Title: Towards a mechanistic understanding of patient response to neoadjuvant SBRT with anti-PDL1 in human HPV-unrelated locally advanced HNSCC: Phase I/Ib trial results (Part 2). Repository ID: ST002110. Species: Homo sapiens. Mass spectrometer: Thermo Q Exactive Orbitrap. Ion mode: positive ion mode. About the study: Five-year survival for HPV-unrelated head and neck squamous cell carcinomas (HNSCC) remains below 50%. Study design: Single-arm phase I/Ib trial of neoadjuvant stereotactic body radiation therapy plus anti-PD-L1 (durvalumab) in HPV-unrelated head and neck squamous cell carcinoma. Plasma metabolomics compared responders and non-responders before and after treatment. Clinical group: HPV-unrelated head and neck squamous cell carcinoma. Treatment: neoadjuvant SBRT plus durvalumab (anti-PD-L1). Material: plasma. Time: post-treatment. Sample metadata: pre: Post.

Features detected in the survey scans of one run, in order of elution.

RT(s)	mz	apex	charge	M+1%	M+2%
235	241.001	3.5e5	-	-	-
235	321.884	3.5e5	-	-	-
235	99.514	1.6e5	-	-	-
235	178.026	1.2e5	-	-	-
235	108.015	9.1e4	-	-	-
235	298.829	8.6e4	-	-	-
235	220.040	8.4e4	-	-	-
235	197.013	8.2e4	-	-	-
235	219.981	6.1e4	-	-	-
236	99.010	4.0e5	-	-	-
236	287.979	3.9e5	-	-	-
236	186.987	3.4e5	-	-	-
236	153.998	3.3e5	-	-	-
236	81.520	2.9e5	-	-	-
236	197.037	2.5e5	-	-	-
236	129.959	2.5e5	-	-	-
236	98.016	1.8e5	-	-	-
236	225.986	1.7e5	-	-	-
236	319.888	1.7e5	-	-	-
236	326.937	1.6e5	-	-	-
236	312.854	1.4e5	-	-	-
236	117.529	1.4e5	-	-	-
236	254.915	1.4e5	-	-	-
236	323.882	1.3e5	-	-	-
236	114.518	1.3e5	-	-	-
236	166.999	1.3e5	-	-	-
236	339.855	1.2e5	-	-	-
236	108.525	1.0e5	-	-	-
236	192.964	8.6e4	-	-	-
236	103.050	8.6e4	-	-	-
236	96.961	4.3e5	-	-	-
236	72.937	3.6e5	-	-	-
236	119.523	2.7e5	-	-	-
236	89.002	1.1e5	-	-	-
236	181.993	1.0e5	-	-	-
236	69.495	7.4e4	-	-	-
236	90.005	2.7e5	-	-	-
237	105.954	1.1e5	-	-	-
237	92.005	7.2e4	-	-	-
237	119.025	3.5e5	-	-	-
237	107.517	1.8e5	-	-	-
237	223.014	1.3e5	-	-	-
237	171.964	6.2e4	-	-	-
238	72.937	3.9e5	-	-	-
238	225.015	3.3e5	-	-	-
238	87.004	2.1e5	-	-	-
238	100.967	1.0e5	-	-	-
238	105.963	8.7e4	-	-	-
238	212.011	8.0e4	-	-	-
238	195.024	7.2e4	-	-	-
238	94.547	6.4e4	-	-	-
238	193.006	6.2e4	-	-	-
238	101.509	1.6e5	-	-	-
238	486.960	1.0e5	-	-	-
238	95.973	8.7e4	-	-	-
238	78.500	8.1e4	-	-	-
238	320.884	4.3e5	-	-	-
238	195.020	3.9e5	-	-	-
238	133.927	3.4e5	-	-	-
238	222.016	2.8e5	-	-	-
238	310.854	2.7e5	-	-	-
238	326.920	2.6e5	-	-	-
238	98.016	2.4e5	-	-	-
238	313.928	2.2e5	-	-	-
238	193.504	2.1e5	-	-	-
238	322.883	1.9e5	-	-	-
238	277.859	1.9e5	-	-	-
238	115.979	1.7e5	-	-	-
238	290.886	1.6e5	-	-	-
238	142.959	1.5e5	-	-	-
238	329.006	1.4e5	-	-	-
238	166.476	1.2e5	-	-	-
238	300.826	1.2e5	-	-	-
238	114.961	1.0e5	-	-	-
238	153.948	9.8e4	-	-	-
238	336.909	9.5e4	-	-	-
238	306.862	9.3e4	-	-	-
238	317.889	8.2e4	-	-	-
238	285.893	7.8e4	-	-	-
238	119.514	7.1e4	-	-	-
238	162.994	6.9e4	-	-	-
238	163.984	6.8e4	-	-	-
239	125.529	4.4e5	-	-	-
239	114.964	4.1e5	-	-	-
239	175.492	3.9e5	-	-	-
239	139.963	3.8e5	-	-	-
239	161.494	3.1e5	2	24	-
239	168.484	3.0e5	-	-	-
239	131.035	2.7e5	-	-	-
239	129.536	2.6e5	-	-	-
239	113.518	2.1e5	-	-	-
239	190.967	2.0e5	-	-	-
239	188.512	1.8e5	-	-	-
239	169.002	1.8e5	-	-	-
239	329.918	1.6e5	-	-	-
239	134.530	1.4e5	-	-	-
239	341.853	1.3e5	-	-	-
239	77.001	1.2e5	-	-	-
239	369.351	9.9e4	-	-	-
239	124.977	9.3e4	-	-	-
